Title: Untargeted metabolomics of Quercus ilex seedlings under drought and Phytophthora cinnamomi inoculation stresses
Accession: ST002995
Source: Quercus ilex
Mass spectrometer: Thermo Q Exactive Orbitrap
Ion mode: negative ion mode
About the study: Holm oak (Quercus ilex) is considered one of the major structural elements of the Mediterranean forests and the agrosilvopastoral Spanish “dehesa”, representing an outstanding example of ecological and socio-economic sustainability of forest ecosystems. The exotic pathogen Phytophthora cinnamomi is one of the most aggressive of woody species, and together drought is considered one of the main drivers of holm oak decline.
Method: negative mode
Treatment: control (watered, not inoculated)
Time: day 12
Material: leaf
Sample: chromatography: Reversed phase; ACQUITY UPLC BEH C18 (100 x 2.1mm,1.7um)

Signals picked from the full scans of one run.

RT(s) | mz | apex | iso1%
308 | 687.250 | 6.4e5 | -
308 | 134.894 | 6.2e5 | -
308 | 415.160 | 6.0e5 | -
308 | 483.164 | 3.3e6 | 23
308 | 421.163 | 2.3e6 | 23
308 | 285.134 | 1.0e6 | -
308 | 567.209 | 9.7e5 | -
308 | 448.182 | 9.6e5 | -
308 | 503.123 | 6.9e5 | -
308 | 555.207 | 5.5e5 | -
309 | 583.203 | 3.1e6 | 26
309 | 501.196 | 2.4e6 | -
309 | 451.218 | 1.8e6 | 24
309 | 420.093 | 1.4e6 | -
310 | 553.192 | 4.4e6 | 28
310 | 225.113 | 1.5e6 | -
310 | 485.189 | 1.1e6 | -
310 | 495.151 | 9.0e5 | -
310 | 621.180 | 7.9e5 | -
310 | 479.119 | 7.2e5 | -
310 | 444.130 | 6.2e5 | -
311 | 427.182 | 3.6e6 | 19
311 | 627.229 | 2.4e6 | 32
311 | 495.208 | 2.0e6 | 19
311 | 585.219 | 1.3e6 | -
311 | 581.223 | 1.2e6 | 27
311 | 495.169 | 8.8e5 | -
311 | 513.104 | 8.7e5 | -
311 | 171.066 | 7.0e5 | -
311 | 381.176 | 6.1e5 | -
311 | 453.176 | 5.5e5 | -
311 | 271.082 | 5.1e5 | -
312 | 563.234 | 2.2e6 | 27
312 | 529.153 | 1.9e6 | 27
312 | 513.137 | 1.3e6 | -
312 | 630.038 | 1.2e6 | 68
312 | 435.130 | 1.0e6 | -
312 | 668.035 | 9.8e5 | 64
312 | 517.228 | 6.8e5 | -
312 | 631.222 | 6.5e5 | -
312 | 451.138 | 5.0e5 | -
312 | 206.082 | 4.5e6 | 10
312 | 453.101 | 1.8e6 | 18
312 | 625.141 | 1.4e6 | 36
312 | 483.091 | 1.2e6 | -
312 | 537.197 | 9.3e5 | 30
312 | 379.139 | 5.2e5 | -
312 | 470.986 | 5.1e5 | -
312 | 356.994 | 4.9e5 | -
313 | 503.211 | 2.9e6 | 25
313 | 493.135 | 2.5e6 | 22
313 | 521.177 | 2.3e6 | 23
313 | 201.113 | 1.7e6 | -
313 | 401.181 | 1.4e6 | -
313 | 607.128 | 1.1e6 | 25
313 | 567.265 | 1.0e6 | -
313 | 487.195 | 9.3e5 | -
313 | 182.082 | 9.0e5 | -
313 | 477.068 | 8.5e5 | -
313 | 465.103 | 8.1e5 | -
313 | 217.108 | 6.4e5 | -
313 | 469.169 | 6.3e5 | -
313 | 511.239 | 5.9e5 | -
313 | 425.194 | 5.5e5 | -
314 | 497.130 | 3.0e6 | 25
314 | 611.123 | 1.3e6 | -
314 | 232.944 | 1.0e6 | -
314 | 317.103 | 7.9e5 | -
314 | 565.117 | 7.6e5 | -
315 | 363.120 | 4.1e6 | 18
315 | 621.201 | 1.9e6 | 26
315 | 199.097 | 1.9e6 | -
315 | 441.082 | 1.6e6 | 26
315 | 398.088 | 1.0e6 | -
315 | 345.155 | 8.3e5 | -
315 | 195.066 | 8.2e5 | -
315 | 605.185 | 7.8e5 | -
315 | 451.124 | 7.4e5 | -
315 | 463.147 | 7.4e5 | -
315 | 241.892 | 7.3e5 | -
315 | 401.027 | 5.5e5 | -
315 | 615.229 | 5.5e5 | -
315 | 543.185 | 5.4e5 | -
315 | 254.926 | 5.3e5 | -
315 | 371.038 | 5.2e5 | -
316 | 377.181 | 3.6e6 | 19
316 | 403.161 | 2.2e6 | -
316 | 443.059 | 1.2e6 | -
316 | 329.066 | 1.1e6 | -
316 | 301.035 | 9.8e5 | -
316 | 535.203 | 8.2e5 | -
316 | 307.103 | 8.2e5 | -
316 | 445.170 | 6.7e5 | -
316 | 499.240 | 6.3e5 | -
316 | 471.148 | 6.0e5 | -
317 | 409.135 | 4.3e6 | 19
317 | 471.054 | 3.2e6 | 24
317 | 403.067 | 2.0e6 | 23
317 | 371.134 | 1.1e6 | -
317 | 355.046 | 1.1e6 | -
317 | 549.172 | 8.7e5 | -
317 | 395.155 | 7.6e5 | -
317 | 455.038 | 7.5e5 | -
317 | 425.049 | 6.2e5 | -
317 | 233.043 | 5.8e5 | -
317 | 527.159 | 5.1e5 | -
317 | 567.208 | 4.9e5 | -
317 | 391.161 | 3.9e6 | 18
317 | 259.166 | 2.4e6 | -
317 | 413.145 | 1.2e6 | -
317 | 509.148 | 9.9e5 | -
317 | 459.149 | 9.5e5 | 19
317 | 387.129 | 6.3e5 | -
317 | 501.123 | 6.2e5 | -
317 | 339.156 | 5.4e5 | -
317 | 507.113 | 4.9e5 | -
318 | 447.151 | 3.4e6 | 20
318 | 505.096 | 1.4e6 | -
318 | 391.103 | 1.3e6 | 17
318 | 359.134 | 1.3e6 | 16
318 | 216.928 | 1.1e6 | -
318 | 361.140 | 1.1e6 | -
318 | 271.116 | 1.0e6 | -
318 | 539.213 | 9.6e5 | -
318 | 119.050 | 8.7e5 | -
318 | 477.104 | 8.6e5 | 27
318 | 515.137 | 7.8e5 | -
318 | 231.027 | 7.5e5 | -
318 | 609.144 | 6.2e5 | -
318 | 226.927 | 5.7e5 | -
319 | 186.113 | 3.1e6 | -
319 | 78.959 | 2.6e6 | -
319 | 110.976 | 1.9e6 | -
319 | 585.218 | 1.9e6 | 31
319 | 495.151 | 1.8e6 | 26
319 | 170.985 | 9.1e5 | -
319 | 305.160 | 8.1e5 | -
319 | 487.180 | 7.8e5 | -
319 | 327.108 | 7.2e5 | -
319 | 579.192 | 6.8e5 | -
319 | 401.145 | 6.6e5 | -
320 | 415.124 | 3.3e6 | 18
320 | 273.098 | 2.4e6 | 11
320 | 449.109 | 1.5e6 | -
320 | 601.213 | 1.5e6 | 31
320 | 309.074 | 1.1e6 | -
320 | 115.003 | 1.0e6 | -
320 | 371.075 | 9.5e5 | -
320 | 269.100 | 6.9e5 | -
320 | 213.077 | 6.8e5 | -
320 | 211.097 | 6.0e5 | -
320 | 319.103 | 5.4e5 | -
320 | 243.012 | 5.3e5 | -
321 | 479.083 | 4.8e6 | 23
321 | 245.093 | 4.1e6 | 13
321 | 499.180 | 2.9e6 | 23
321 | 433.041 | 2.1e6 | 25
321 | 605.185 | 1.1e6 | -
321 | 481.135 | 1.1e6 | -
321 | 483.163 | 7.7e5 | -
321 | 559.180 | 5.5e5 | -
321 | 271.082 | 5.2e5 | -
321 | 549.218 | 5.0e5 | -
322 | 521.177 | 3.2e6 | 31
322 | 501.159 | 2.6e6 | 23
322 | 407.134 | 1.2e6 | -
322 | 444.093 | 9.4e5 | -
322 | 575.117 | 9.0e5 | -
322 | 455.153 | 8.9e5 | -
322 | 545.127 | 7.9e5 | -
322 | 547.157 | 7.1e5 | -
322 | 513.117 | 6.4e5 | -
322 | 398.088 | 6.3e5 | -
322 | 949.319 | 5.1e5 | -
322 | 147.045 | 4.8e5 | -
322 | 110.976 | 2.9e6 | -
322 | 434.117 | 1.3e6 | -
322 | 547.106 | 7.0e5 | -
322 | 138.019 | 5.3e5 | -
322 | 379.197 | 5.0e5 | -
323 | 112.982 | 2.6e6 | -
323 | 401.181 | 2.2e6 | -
323 | 855.254 | 1.9e6 | 38
323 | 521.202 | 1.9e6 | -
323 | 409.135 | 1.6e6 | -
323 | 839.238 | 1.3e6 | -
323 | 315.072 | 1.2e6 | -
323 | 635.196 | 1.2e6 | -
323 | 619.179 | 8.7e5 | -
323 | 579.191 | 7.9e5 | -
323 | 497.203 | 6.2e5 | -
323 | 469.169 | 5.6e5 | -
324 | 461.166 | 3.7e6 | 21
324 | 321.110 | 3.3e6 | -
324 | 537.159 | 2.7e6 | 22
324 | 265.075 | 2.2e6 | -
324 | 551.213 | 2.1e6 | -
324 | 261.107 | 1.8e6 | -
324 | 414.062 | 1.5e6 | -
324 | 475.159 | 1.4e6 | -
